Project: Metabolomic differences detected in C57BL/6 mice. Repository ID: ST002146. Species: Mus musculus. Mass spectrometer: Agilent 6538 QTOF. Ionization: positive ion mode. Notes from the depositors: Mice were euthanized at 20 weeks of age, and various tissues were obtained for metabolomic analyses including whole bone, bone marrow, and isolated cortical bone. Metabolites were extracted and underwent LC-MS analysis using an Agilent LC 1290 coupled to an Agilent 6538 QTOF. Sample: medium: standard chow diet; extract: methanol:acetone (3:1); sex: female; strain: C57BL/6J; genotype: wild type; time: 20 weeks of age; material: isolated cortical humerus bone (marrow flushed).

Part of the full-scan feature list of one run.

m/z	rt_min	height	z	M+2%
258.812	3.71	3.9e3	-	-
390.796	3.71	3.6e3	-	-
198.855	3.71	3.4e3	-	-
450.747	3.71	3.3e3	-	-
586.725	3.71	3.2e3	-	-
576.693	3.71	3.0e3	-	-
382.759	3.71	2.8e3	-	-
520.736	3.71	2.2e3	-	-
644.682	3.71	2.2e3	-	-
568.662	3.71	2.2e3	-	-
412.844	3.71	2.0e3	-	-
636.646	3.71	2.0e3	-	-
398.735	3.71	1.9e3	-	-
830.575	3.71	1.7e3	-	-
188.031	3.71	1.6e3	-	-
694.604	3.71	1.4e3	-	-
954.529	3.71	1.3e3	-	-
946.494	3.71	1.3e3	-	-
886.537	3.71	1.2e3	-	-
586.354	3.73	6.6e3	-	-
222.864	3.73	6.1e3	-	-
272.787	3.73	3.7e3	-	-
408.763	3.73	3.3e3	-	-
772.618	3.73	2.6e3	-	-
516.736	3.73	2.4e3	-	-
592.662	3.73	2.0e3	-	-
728.640	3.73	2.0e3	-	-
634.655	3.73	2.0e3	-	-
888.539	3.73	1.9e3	-	-
524.679	3.73	1.8e3	-	-
532.708	3.73	1.4e3	-	-
700.639	3.73	1.2e3	-	-
1042.481	3.73	1.2e3	-	-
662.652	3.75	2.0e3	-	-
280.824	3.75	1.9e3	-	-
334.834	3.75	1.7e3	-	-
796.631	3.75	1.6e3	-	-
924.567	3.75	1.6e3	-	-
650.621	3.75	1.6e3	-	-
340.779	3.75	1.5e3	-	-
1050.511	3.75	1.4e3	-	-
998.500	3.75	1.4e3	-	-
214.833	3.75	1.4e3	-	-
912.543	3.75	1.3e3	-	-
956.528	3.75	1.3e3	-	-
130.120	3.78	5.0e3	-	-
476.755	3.78	2.7e3	-	-
856.584	3.78	2.4e3	-	-
534.709	3.78	2.3e3	-	-
406.768	3.78	1.8e3	-	-
282.821	3.78	1.8e3	-	-
982.528	3.78	1.6e3	-	-
270.792	3.78	1.4e3	-	-
600.698	3.78	1.4e3	-	-
846.554	3.78	1.3e3	-	-
1116.505	3.78	1.2e3	-	-
594.340	3.80	5.1e3	-	-
586.860	3.80	4.5e3	-	-
202.175	3.80	3.9e3	-	-
155.067	3.80	3.6e3	-	-
140.899	3.80	2.1e3	-	-
602.695	3.80	2.1e3	-	-
1169.665	3.80	2.1e3	-	-
610.730	3.80	1.9e3	-	-
466.724	3.80	1.9e3	-	-
798.625	3.80	1.7e3	-	-
808.651	3.80	1.7e3	-	-
670.680	3.80	1.7e3	-	-
864.616	3.80	1.6e3	-	-
736.670	3.80	1.4e3	-	-
658.656	3.80	1.4e3	-	-
718.611	3.80	1.3e3	-	-
870.557	3.80	1.2e3	-	-
950.574	3.80	1.1e3	-	-
264.844	3.82	4.1e3	-	-
224.862	3.82	4.0e3	-	-
200.064	3.82	3.6e3	-	-
416.797	3.82	3.5e3	-	-
418.794	3.82	3.2e3	-	-
738.673	3.82	2.6e3	-	-
680.714	3.82	2.4e3	-	-
612.725	3.82	2.4e3	-	-
230.113	3.82	2.0e3	-	-
740.668	3.82	1.8e3	-	-
622.336	3.82	1.8e3	-	-
880.586	3.82	1.7e3	-	-
1153.693	3.82	1.6e3	1	-
854.586	3.82	1.6e3	-	-
934.598	3.82	1.5e3	-	-
606.774	3.82	1.4e3	-	-
434.765	3.82	1.4e3	-	-
744.620	3.82	1.2e3	-	-
850.635	3.82	1.2e3	-	-
1058.537	3.82	1.1e3	-	-
100.914	3.82	1.1e3	-	-
604.318	3.84	3.7e3	-	-
664.928	3.84	3.1e3	-	-
324.028	3.84	2.4e3	-	-
544.735	3.84	2.0e3	-	-
738.663	3.84	2.0e3	-	-
240.834	3.84	1.8e3	-	-
221.040	3.84	1.8e3	-	-
238.836	3.84	1.7e3	-	-
890.620	3.84	1.5e3	-	-
672.681	3.84	1.5e3	-	-
464.727	3.84	1.5e3	-	-
1074.523	3.84	1.4e3	-	-
474.752	3.84	1.4e3	-	-
990.560	3.84	1.4e3	-	-
229.149	3.84	1.1e3	-	-
318.157	3.87	5.5e3	2	-
184.089	3.87	3.3e3	-	-
672.915	3.87	3.0e3	-	-
116.887	3.87	2.2e3	-	-
230.108	3.87	2.1e3	-	-
806.655	3.87	1.8e3	-	-
636.409	3.87	1.7e3	-	-
720.692	3.87	1.7e3	-	-
542.740	3.87	1.6e3	-	-
816.682	3.87	1.6e3	-	-
432.766	3.87	1.4e3	-	-
560.711	3.87	1.4e3	-	-
1016.559	3.87	1.4e3	-	-
974.579	3.87	1.3e3	-	-
267.073	3.89	5.6e3	-	-
681.323	3.89	4.0e3	1	-
632.362	3.89	3.5e3	-	-
157.136	3.89	3.2e3	-	-
650.417	3.89	3.1e3	2	-
688.741	3.89	2.7e3	-	-
671.292	3.89	2.6e3	-	-
391.188	3.89	2.4e3	-	-
360.833	3.89	2.0e3	-	-
620.758	3.89	2.0e3	-	-
412.851	3.89	1.9e3	-	-
756.731	3.89	1.8e3	-	-
704.714	3.89	1.8e3	-	-
1002.581	3.89	1.8e3	-	-
280.084	3.89	1.7e3	-	-
764.673	3.89	1.7e3	-	-
1068.571	3.89	1.6e3	-	-
350.809	3.89	1.5e3	-	-
872.653	3.89	1.4e3	-	-
866.611	3.89	1.3e3	-	-
348.806	3.89	1.3e3	-	-
248.866	3.91	5.9e3	-	-
164.139	3.91	4.5e3	-	-
604.780	3.91	2.6e3	-	-
658.398	3.91	2.6e3	-	-
622.752	3.91	2.4e3	-	-
107.965	3.91	2.4e3	-	-
748.697	3.91	2.3e3	-	-
250.075	3.91	2.1e3	-	-
832.661	3.91	2.0e3	-	-
149.110	3.91	1.9e3	-	-
662.742	3.91	1.7e3	-	-
1052.602	3.91	1.7e3	-	-
250.196	3.91	1.5e3	-	-
984.614	3.91	1.5e3	-	-
966.636	3.91	1.5e3	-	-
940.635	3.91	1.5e3	-	-
932.598	3.91	1.4e3	-	-
290.849	3.91	1.3e3	-	-
641.349	3.91	1.3e3	-	-
1102.521	3.91	1.2e3	-	-
140.103	3.91	1.1e3	-	-
292.208	3.93	5.1e3	-	-
640.856	3.93	3.0e3	-	-
494.814	3.93	2.6e3	-	-
552.768	3.93	2.2e3	-	-
578.774	3.93	2.2e3	-	-
868.696	3.93	1.7e3	-	-
788.680	3.93	1.7e3	-	-
442.800	3.93	1.5e3	-	-
628.694	3.93	1.5e3	-	-
958.607	3.93	1.5e3	-	-
962.686	3.93	1.4e3	-	-
882.670	3.93	1.4e3	-	-
1136.561	3.93	1.3e3	-	-
570.745	3.93	1.3e3	-	-
314.187	3.96	6.3e3	-	-
176.141	3.96	5.3e3	-	-
410.854	3.96	4.0e3	-	-
842.692	3.96	2.2e3	1	-
942.628	3.96	2.2e3	-	-
413.997	3.96	2.1e3	-	-
774.708	3.96	2.0e3	-	-
874.641	3.96	2.0e3	-	-
742.752	3.96	1.8e3	-	-
696.686	3.96	1.8e3	-	-
706.718	3.96	1.8e3	-	-
968.637	3.96	1.8e3	-	-
926.653	3.96	1.7e3	-	-
816.692	3.96	1.7e3	-	-
1010.613	3.96	1.6e3	-	-
790.674	3.96	1.6e3	-	-
798.713	3.96	1.6e3	-	-
1020.647	3.96	1.5e3	-	-
994.638	3.96	1.5e3	-	-
762.674	3.96	1.4e3	-	-
